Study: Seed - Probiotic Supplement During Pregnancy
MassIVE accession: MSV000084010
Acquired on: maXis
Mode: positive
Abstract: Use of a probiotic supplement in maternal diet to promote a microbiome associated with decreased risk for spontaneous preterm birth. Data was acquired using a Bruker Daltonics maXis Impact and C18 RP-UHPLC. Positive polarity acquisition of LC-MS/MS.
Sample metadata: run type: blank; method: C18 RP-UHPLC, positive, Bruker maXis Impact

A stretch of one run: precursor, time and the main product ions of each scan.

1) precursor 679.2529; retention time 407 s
tall (30-100%) at m/z 365.1362.
medium (5-30%) at m/z 337.1044 338.1091 366.1403.
short (0-5%) at m/z 337.2075 367.1451.

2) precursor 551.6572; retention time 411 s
tall (30-100%) at m/z 551.6541.
medium (5-30%) at m/z 121.0660 133.0831 407.1931 451.2308 549.3118 549.6479.

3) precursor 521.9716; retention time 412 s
tall (30-100%) at m/z 521.9683.
medium (5-30%) at m/z 247.2012 519.9658 520.2908.

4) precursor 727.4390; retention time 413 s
tall (30-100%) at m/z 727.4333.
short (0-5%) at m/z 89.0603 131.0734 177.1162 247.2047 291.2260 507.2852 724.4255 725.4347.

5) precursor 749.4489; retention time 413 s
tall (30-100%) at m/z 749.4479.
short (0-5%) at m/z 86.4683 129.0521 291.2362.

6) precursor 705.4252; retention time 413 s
tall (30-100%) at m/z 705.4200.
short (0-5%) at m/z 87.0441 89.0587 121.0656 133.0852 166.0937 177.1127 291.2301 365.1344 702.9077.

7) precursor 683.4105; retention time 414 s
tall (30-100%) at m/z 683.4068.
short (0-5%) at m/z 80.0549 102.0675 121.0658 133.0863 247.2050 291.2317 337.1022 419.2319 463.2525 680.3986.

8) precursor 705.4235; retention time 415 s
tall (30-100%) at m/z 705.4222.
short (0-5%) at m/z 89.0592 365.1432 644.0129 702.4109.

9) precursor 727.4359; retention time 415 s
tall (30-100%) at m/z 727.4352.
short (0-5%) at m/z 727.3243.

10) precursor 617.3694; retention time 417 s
tall (30-100%) at m/z 337.1041 477.9908 540.0076 558.0150 617.3702.
medium (5-30%) at m/z 287.9446 289.9435 309.9501 331.9570 338.1056 351.9572 353.9573 393.9713 413.9808 415.9739 455.9879 457.9816 475.9945.
short (0-5%) at m/z 204.9729 267.9444 269.9348 270.9785 290.9292 333.9545 373.9654 391.9779 395.9646 411.9778.

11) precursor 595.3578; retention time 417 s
tall (30-100%) at m/z 595.3563.
short (0-5%) at m/z 165.0893 375.2015 592.3472.

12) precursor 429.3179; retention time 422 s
tall (30-100%) at m/z 429.3197.
medium (5-30%) at m/z 324.3258.

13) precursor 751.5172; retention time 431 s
tall (30-100%) at m/z 751.5179.
short (0-5%) at m/z 751.4050.

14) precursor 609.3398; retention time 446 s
tall (30-100%) at m/z 607.3235 609.3393.

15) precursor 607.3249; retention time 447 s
tall (30-100%) at m/z 607.3248.
medium (5-30%) at m/z 605.3084.

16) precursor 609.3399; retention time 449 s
tall (30-100%) at m/z 609.3403.
medium (5-30%) at m/z 607.3224.

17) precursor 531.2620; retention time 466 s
tall (30-100%) at m/z 531.2607.
medium (5-30%) at m/z 319.1087 375.1763.
short (0-5%) at m/z 376.1768 431.2438 432.2360.

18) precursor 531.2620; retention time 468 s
tall (30-100%) at m/z 531.2613.
medium (5-30%) at m/z 319.1110 375.1743 376.1754.

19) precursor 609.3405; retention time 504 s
tall (30-100%) at m/z 609.3395.
medium (5-30%) at m/z 607.3251.
short (0-5%) at m/z 132.9886 606.3962.

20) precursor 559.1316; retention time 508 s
tall (30-100%) at m/z 559.1302.
short (0-5%) at m/z 268.9899.

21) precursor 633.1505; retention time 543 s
tall (30-100%) at m/z 633.1506.
short (0-5%) at m/z 207.0298 223.0636 224.0705 225.0466 268.0008 281.0485 283.0422 285.0061 286.0116 299.0689 301.0552 355.0723 356.0704 357.0699 358.0702 360.0359 372.0999 373.1023.

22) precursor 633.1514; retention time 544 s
tall (30-100%) at m/z 633.1496.
short (0-5%) at m/z 80.9463 224.0694 225.0612 281.0551 285.0072 286.0085 287.0011 301.0626 355.0717 357.0640.

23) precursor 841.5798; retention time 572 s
tall (30-100%) at m/z 841.5824 841.9152.

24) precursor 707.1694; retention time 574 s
tall (30-100%) at m/z 707.1685.
short (0-5%) at m/z 73.0480 149.0452 223.0636 224.0634 225.0624 281.0544 283.0490 285.0099 286.0103 287.0094 299.0603 300.0610 301.0599 341.0160 355.0691 356.0690 357.0666 358.0709 359.0274 361.0315 371.1034 373.0974 429.0884 430.0832 431.0909 432.0849 447.1146.

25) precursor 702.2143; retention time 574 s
tall (30-100%) at m/z 223.0638 281.0494 285.0104 299.0625 355.0687 356.0718 357.0700 359.0312 371.1035.
medium (5-30%) at m/z 149.0447 207.0344 224.0654 225.0449 267.0003 267.9995 282.0509 283.0588 297.0811 300.0605 301.0572 341.0171 342.0172 360.0316 372.1012 429.0845 430.0911 431.0800 445.1263.

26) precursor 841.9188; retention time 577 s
tall (30-100%) at m/z 841.5810 841.9132 842.2465.

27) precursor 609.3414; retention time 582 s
tall (30-100%) at m/z 607.3246 609.3414.

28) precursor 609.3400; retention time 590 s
tall (30-100%) at m/z 607.3260 609.3406.
short (0-5%) at m/z 355.0712.

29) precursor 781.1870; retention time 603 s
tall (30-100%) at m/z 781.1882.
medium (5-30%) at m/z 355.0696 356.0690 357.0691.
short (0-5%) at m/z 149.0445 223.0641 224.0645 225.0609 226.0452 281.0538 282.0480 283.0471 285.0125 287.0067 299.0657 300.0619 301.0590 302.0623 343.0197 358.0630 359.0275 360.0288 361.0259 371.1031 372.1059 373.0976 430.0907 431.0874.

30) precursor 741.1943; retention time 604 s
tall (30-100%) at m/z 149.0446 225.0443 281.0511 299.0621 300.0629 359.0317.
medium (5-30%) at m/z 91.0570 147.0652 150.0443 167.0563 221.0827 222.0873 239.0923 266.9970 282.0505 283.0482 301.0578 326.9639 328.9628 341.0175 342.0186 344.9785 345.9859 355.0683 360.0326 415.0368 416.0371 429.0909.

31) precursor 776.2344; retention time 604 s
tall (30-100%) at m/z 299.0609 355.0695 356.0718 371.1000 429.0896.
medium (5-30%) at m/z 73.0476 149.0441 167.0543 207.0320 223.0651 225.0454 267.0005 268.9934 281.0516 285.0115 297.0804 300.0569 341.0157 357.0623 359.0274 360.0309 372.0998 373.0995 415.0349 430.0905 431.0865 445.1133 446.1167.

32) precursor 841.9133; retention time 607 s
tall (30-100%) at m/z 841.9111.
short (0-5%) at m/z 337.1096 619.4260.

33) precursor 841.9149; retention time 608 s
tall (30-100%) at m/z 841.9135.
medium (5-30%) at m/z 337.1031.
short (0-5%) at m/z 108.0863 365.1427.

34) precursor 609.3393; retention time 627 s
tall (30-100%) at m/z 607.3223 609.3395.
short (0-5%) at m/z 266.9937 285.0134 355.0698.

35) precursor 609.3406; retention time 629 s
tall (30-100%) at m/z 607.3286 609.3403.
medium (5-30%) at m/z 117.9614 355.0660.

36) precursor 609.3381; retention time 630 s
tall (30-100%) at m/z 609.3402.
medium (5-30%) at m/z 355.0703 607.3291.
short (0-5%) at m/z 73.0474 115.9646 285.0087 371.1010.

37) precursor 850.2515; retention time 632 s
tall (30-100%) at m/z 355.0699 356.0701 371.1018.
medium (5-30%) at m/z 149.0455 223.0635 225.0413 267.0019 281.0513 285.0112 297.0814 299.0633 300.0614 341.0198 342.0198 357.0695 359.0282 360.0291 372.0991 373.0982 429.0882 430.0897 445.1183.
short (0-5%) at m/z 224.0631 282.0505 301.0580 358.0659 431.0842 446.1243.

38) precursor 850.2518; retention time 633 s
tall (30-100%) at m/z 355.0708 371.1018.
medium (5-30%) at m/z 149.0459 167.0582 223.0634 225.0435 267.0021 281.0500 283.0448 285.0133 299.0600 300.0651 341.0182 342.0232 356.0727 357.0678 359.0274 360.0334 372.1036 373.1045 429.0872 430.0919 445.1153 447.1172.
short (0-5%) at m/z 224.0622 297.0805 431.0904 446.1293.

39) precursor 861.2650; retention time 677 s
tall (30-100%) at m/z 861.2609.
short (0-5%) at m/z 467.3046.

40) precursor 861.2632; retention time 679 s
tall (30-100%) at m/z 861.2593.
medium (5-30%) at m/z 80.9463.
short (0-5%) at m/z 99.0810 115.9654 438.2821 612.4160.

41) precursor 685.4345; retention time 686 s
tall (30-100%) at m/z 685.4360.
short (0-5%) at m/z 685.5682.

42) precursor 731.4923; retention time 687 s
tall (30-100%) at m/z 686.4416 687.4427.
medium (5-30%) at m/z 69.0460 607.3928 688.4407.
short (0-5%) at m/z 495.2582 495.2841 551.3322 687.3381.

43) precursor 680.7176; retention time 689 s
tall (30-100%) at m/z 264.2692 337.1023 365.1314 680.7128.

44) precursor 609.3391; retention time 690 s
tall (30-100%) at m/z 609.3400.
medium (5-30%) at m/z 607.3239.
short (0-5%) at m/z 206.8961.

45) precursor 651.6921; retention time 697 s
tall (30-100%) at m/z 651.6917.
medium (5-30%) at m/z 90.9769 196.8639 337.1032.

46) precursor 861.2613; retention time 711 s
tall (30-100%) at m/z 861.2609.
medium (5-30%) at m/z 216.9267.
short (0-5%) at m/z 196.8645 218.9169 226.9485.

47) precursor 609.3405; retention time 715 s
tall (30-100%) at m/z 609.3406.
medium (5-30%) at m/z 80.9483 158.9606 206.8911 256.8217 607.3284.

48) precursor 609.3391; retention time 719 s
tall (30-100%) at m/z 607.3226 609.3391.
medium (5-30%) at m/z 80.9482 216.9205.
short (0-5%) at m/z 322.9661.

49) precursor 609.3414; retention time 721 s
tall (30-100%) at m/z 607.3222 609.3411.
medium (5-30%) at m/z 80.9476 184.8874 218.9189 254.8220 365.1361 607.4286.
